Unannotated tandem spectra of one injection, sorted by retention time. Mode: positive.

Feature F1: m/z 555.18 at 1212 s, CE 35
major (over 15%): 371.09 372.07 474.81 508.50 513.71 519.79 537.32 540.03 548.63 | minor (up to 15%): 355.04 356.20 407.31 426.58 439.32 440.99 451.83 461.57 467.96 468.93 482.78 483.60 499.88 509.22 522.33 526.57 538.36 540.86 542.76

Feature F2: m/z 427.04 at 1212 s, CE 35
major (over 15%): 410.91 412.01 | minor (up to 15%): 278.11 395.26 409.10

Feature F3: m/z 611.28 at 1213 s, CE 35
major (over 15%): 397.25 398.27 448.18 449.22 450.29 578.29 | minor (up to 15%): 195.17 196.09 236.17 365.18 366.21 368.17 369.28 399.37 436.11 437.15 579.25 592.39

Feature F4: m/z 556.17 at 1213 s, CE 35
major (over 15%): 357.18 371.07 372.01 372.96 434.94 441.26 467.52 492.35 496.00 509.89 511.86 515.07 521.06 538.22 539.26 541.67 543.61 555.89 | minor (up to 15%): 267.21 330.78 440.08 464.08 486.30 501.89 512.91 526.79 527.76 542.61

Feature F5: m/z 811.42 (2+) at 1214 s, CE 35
major (over 15%): 680.11 736.59 737.53 788.17 1164.52 | minor (up to 15%): 665.80 666.55 681.03 722.63 727.69 789.08 793.15 801.83 994.39 1065.47 1165.54 1221.50

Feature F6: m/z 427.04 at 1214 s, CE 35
major (over 15%): 410.94 411.94 | minor (up to 15%): 278.06 394.92

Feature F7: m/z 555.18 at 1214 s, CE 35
major (over 15%): 355.34 356.11 371.12 372.08 408.83 428.31 462.11 499.21 508.74 511.89 519.75 522.69 536.29 536.95 538.04 538.95 539.93 542.26 543.11 | minor (up to 15%): 411.19 472.25 505.75 509.95 516.56 523.84 526.30 527.80 554.83

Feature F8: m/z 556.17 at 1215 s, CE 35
major (over 15%): 330.79 370.92 373.12 434.97 509.82 526.84 537.72 538.40 539.21 540.88 541.85 542.96 | minor (up to 15%): 354.88 356.44 357.31 406.35 408.35 426.30 440.95 447.22 450.47 467.04 495.04 511.85 520.74 524.82 527.47 549.30

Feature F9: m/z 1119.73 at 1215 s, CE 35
major (over 15%): 931.07 1044.57

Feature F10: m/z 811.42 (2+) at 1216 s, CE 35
major (over 15%): 680.10 736.62 737.57 | minor (up to 15%): 666.07 681.02 722.40 723.05 727.78 787.88 788.58 793.70 801.74 1065.54 1066.48 1164.57 1165.57 1221.56

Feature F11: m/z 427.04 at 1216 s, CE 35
major (over 15%): 410.92 412.02 | minor (up to 15%): 278.09 279.07 394.85

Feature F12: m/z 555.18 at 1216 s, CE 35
major (over 15%): 356.11 370.98 371.99 508.99 509.94 511.97 518.94 523.76 524.83 526.20 530.86 536.39 537.27 539.94 542.60 543.52 544.42 | minor (up to 15%): 440.93 459.00 491.87 495.02 498.27 526.89 528.13 528.84 534.62 538.37 549.16

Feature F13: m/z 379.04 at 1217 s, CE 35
major (over 15%): 309.99 310.96

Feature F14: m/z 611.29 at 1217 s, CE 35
major (over 15%): 195.13 397.26 398.21 399.22 448.26 449.21 450.26 578.23 | minor (up to 15%): 196.15 236.22 365.18 366.21 368.30 369.26 436.27 437.18 579.30 592.30 593.28

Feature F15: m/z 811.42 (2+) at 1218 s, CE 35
major (over 15%): 680.06 681.02 722.46 736.39 737.06 787.90 788.73 1164.52 1165.56 | minor (up to 15%): 665.81 666.51 723.11 727.64 737.98 793.59 794.34 801.89 994.49 1065.56 1066.58 1166.57 1221.52 1222.60

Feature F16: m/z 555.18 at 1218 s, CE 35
major (over 15%): 355.57 370.96 371.97 427.62 458.18 461.61 508.31 508.99 512.02 513.55 520.09 531.14 536.37 537.24 538.39 539.88 | minor (up to 15%): 356.38 440.32 452.61 465.45 468.11 479.19 482.08 503.25 518.83 521.27 532.04 542.37

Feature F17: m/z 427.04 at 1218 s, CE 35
major (over 15%): 410.97 | minor (up to 15%): 278.14 395.05 408.64 411.96

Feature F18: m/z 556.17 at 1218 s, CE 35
major (over 15%): 370.78 371.98 373.02 422.28 441.27 470.95 509.78 519.77 520.96 526.78 537.45 538.28 539.25 540.09 540.83 541.83 542.96 | minor (up to 15%): 331.02 406.96 424.00 432.36 440.65 442.07 496.01 523.14 525.04 528.12 548.82

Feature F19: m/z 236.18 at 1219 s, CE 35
major (over 15%): 86.10 87.11 166.12 | minor (up to 15%): 151.05

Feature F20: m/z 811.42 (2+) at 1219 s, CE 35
major (over 15%): 679.83 680.56 736.61 1164.50 | minor (up to 15%): 666.06 722.37 723.07 727.68 737.57 787.81 788.56 793.16 801.70 1065.55 1165.61 1221.53 1222.51

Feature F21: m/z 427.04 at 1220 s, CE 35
major (over 15%): 278.15 410.93 411.92 | minor (up to 15%): 382.95 395.06 409.10 410.07

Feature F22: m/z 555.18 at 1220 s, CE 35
major (over 15%): 370.85 371.96 508.87 511.87 519.09 519.90 523.53 531.15 534.45 535.94 537.27 538.36 540.11 540.86 543.00 548.38 | minor (up to 15%): 299.10 354.98 427.92 440.97 459.32 461.61 488.96 506.27 510.78 514.00 533.68 539.27

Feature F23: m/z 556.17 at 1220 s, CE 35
major (over 15%): 331.00 371.22 372.10 372.95 435.04 440.99 482.79 487.90 493.88 494.97 495.93 510.01 511.83 520.59 526.04 527.05 528.90 537.45 538.29 539.30 540.27 541.22 542.01 543.31 549.20 | minor (up to 15%): 511.17 513.00 551.29

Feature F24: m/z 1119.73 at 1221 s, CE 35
major (over 15%): 1077.95

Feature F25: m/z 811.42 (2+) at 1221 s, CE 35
major (over 15%): 680.07 736.60 737.49 788.06 1164.58 | minor (up to 15%): 665.82 666.62 681.00 722.37 723.06 789.05 793.14 994.49 1065.52 1165.53 1166.51 1221.61 1222.60

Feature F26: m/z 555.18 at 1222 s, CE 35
major (over 15%): 355.14 356.01 371.04 372.05 467.00 508.56 510.92 534.26 536.59 537.34 538.17 539.74 542.86 549.00 | minor (up to 15%): 407.38 418.85 440.17 457.84 492.13 499.29 509.22 512.06 518.91 519.97 530.88 532.26 535.15 544.02

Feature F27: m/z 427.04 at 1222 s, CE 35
major (over 15%): 410.94 | minor (up to 15%): 278.10 395.00 411.97

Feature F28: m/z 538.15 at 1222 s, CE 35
major (over 15%): 445.88 491.58 519.96 522.25 | minor (up to 15%): 366.33 390.15 415.54 467.22 470.02 471.71 476.15 478.07 479.73 480.36 490.06 492.53 495.30 496.91 505.10 506.11 511.23 521.13 522.86 531.22

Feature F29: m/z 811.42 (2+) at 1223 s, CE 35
major (over 15%): 680.07 736.60 737.48 788.13 | minor (up to 15%): 665.83 666.50 680.96 722.59 727.66 793.22 801.81 1065.52 1066.50 1164.58 1165.56 1221.63

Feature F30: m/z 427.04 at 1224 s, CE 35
major (over 15%): 410.90 | minor (up to 15%): 278.17 412.07

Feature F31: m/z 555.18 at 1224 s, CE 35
major (over 15%): 356.21 370.96 371.95 390.63 451.98 467.08 483.59 490.55 499.39 508.43 509.10 511.48 520.04 531.50 534.68 536.21 537.12 538.07 539.70 540.69 548.53 | minor (up to 15%): 355.08 455.30 496.46 497.83 510.47 519.25 542.90

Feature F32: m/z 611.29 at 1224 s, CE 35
major (over 15%): 397.22 398.23 399.17 448.26 449.23 450.22 578.28 | minor (up to 15%): 195.06 196.09 236.12 365.22 366.21 368.15 369.16 436.27 437.21 579.33 592.31 593.29

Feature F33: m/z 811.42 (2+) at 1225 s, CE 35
major (over 15%): 680.13 736.59 737.49 1164.57 | minor (up to 15%): 665.77 666.47 681.05 722.60 727.71 787.84 788.73 793.38 801.67 994.44 1065.50 1066.53 1165.58 1221.58

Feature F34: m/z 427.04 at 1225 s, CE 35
major (over 15%): 410.90 411.91 | minor (up to 15%): 278.19 394.94 396.07

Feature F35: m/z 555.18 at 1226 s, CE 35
major (over 15%): 356.15 371.13 372.01 457.65 466.67 496.16 511.03 520.02 527.24 534.13 536.46 537.38 539.89 540.83 542.64 543.42 | minor (up to 15%): 355.11 396.33 423.70 446.74 475.03 480.17 508.96 513.46 526.23 534.74 539.09 548.55

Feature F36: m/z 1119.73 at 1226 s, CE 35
major (over 15%): 1071.63 1105.33

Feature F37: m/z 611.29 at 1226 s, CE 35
major (over 15%): 397.24 398.24 399.23 437.17 448.23 449.23 450.23 578.23 | minor (up to 15%): 195.20 196.16 236.18 365.14 366.20 368.21 369.24 435.23 436.16 579.26

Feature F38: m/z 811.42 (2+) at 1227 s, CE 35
major (over 15%): 680.08 736.61 737.47 788.11 1164.54 | minor (up to 15%): 665.85 666.61 681.01 722.61 728.12 788.98 793.27 1065.46 1165.57 1221.58

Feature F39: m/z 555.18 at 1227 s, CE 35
major (over 15%): 356.10 370.84 372.06 449.50 467.83 494.27 508.97 509.87 510.87 513.66 520.07 536.24 537.33 539.99 541.03 542.87 548.58 | minor (up to 15%): 406.29 455.08 458.03 467.10 483.66 511.77 526.70 528.18 530.53 547.61 555.04

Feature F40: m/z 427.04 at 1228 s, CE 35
major (over 15%): 410.92 412.01 | minor (up to 15%): 278.18 395.14

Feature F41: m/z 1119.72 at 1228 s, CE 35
major (over 15%): 682.40 875.81 909.44 939.90 975.98 1035.22 1038.22 1104.81

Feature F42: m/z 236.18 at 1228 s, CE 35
major (over 15%): 86.12 87.13 166.08 | minor (up to 15%): 151.20

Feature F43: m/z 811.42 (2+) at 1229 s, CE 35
major (over 15%): 680.11 736.57 737.48 1164.51 | minor (up to 15%): 665.76 666.54 680.95 722.58 723.59 787.82 788.63 793.12 794.12 801.70 994.40 1065.46 1066.55 1165.52 1221.59 1222.56

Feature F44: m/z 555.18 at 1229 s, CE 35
major (over 15%): 356.03 370.94 371.99 467.75 499.18 508.64 509.44 511.90 521.05 534.88 536.55 539.99 542.90 548.50 | minor (up to 15%): 328.17 425.80 444.67 469.18 481.88 519.81 524.17 524.91 528.66 530.36 531.32 537.33 538.49 539.33

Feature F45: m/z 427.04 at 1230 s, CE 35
major (over 15%): 411.10 412.12 | minor (up to 15%): 278.08 381.03 395.01 410.49

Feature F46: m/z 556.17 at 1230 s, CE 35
major (over 15%): 330.90 371.31 372.09 373.00 425.87 441.14 509.66 510.73 513.11 523.84 526.91 527.84 538.18 539.05 539.93 540.90 541.94 | minor (up to 15%): 251.37 483.70 484.94 495.14 496.02 507.51 512.19 515.07 520.94 529.08 544.10

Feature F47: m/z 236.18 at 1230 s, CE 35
major (over 15%): 86.12 87.20 166.09 | minor (up to 15%): 151.10

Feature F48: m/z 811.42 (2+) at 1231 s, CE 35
major (over 15%): 666.11 680.10 722.64 736.31 737.05 788.14 1164.59 1165.60 | minor (up to 15%): 308.28 680.99 723.45 728.01 737.96 789.14 792.96 793.72 794.55 801.68 994.48 995.54 1065.48 1066.50 1166.57 1221.49 1222.49

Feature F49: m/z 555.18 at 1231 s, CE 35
major (over 15%): 356.08 370.89 371.97 457.82 489.17 490.35 491.35 507.46 509.03 513.76 519.35 536.23 537.37 538.31 539.86 542.91 548.57 | minor (up to 15%): 251.34 314.06 413.90 458.67 467.15 468.94 508.24 528.21 531.29 540.55 546.87

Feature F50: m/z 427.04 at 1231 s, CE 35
major (over 15%): 278.19 410.95 | minor (up to 15%): 382.98 395.06 412.06

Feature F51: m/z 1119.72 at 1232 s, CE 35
major (over 15%): 421.08 726.15 1104.02

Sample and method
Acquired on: LTQ-FT (Thermo Fisher Scientific)
Run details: a blank or control run
Study: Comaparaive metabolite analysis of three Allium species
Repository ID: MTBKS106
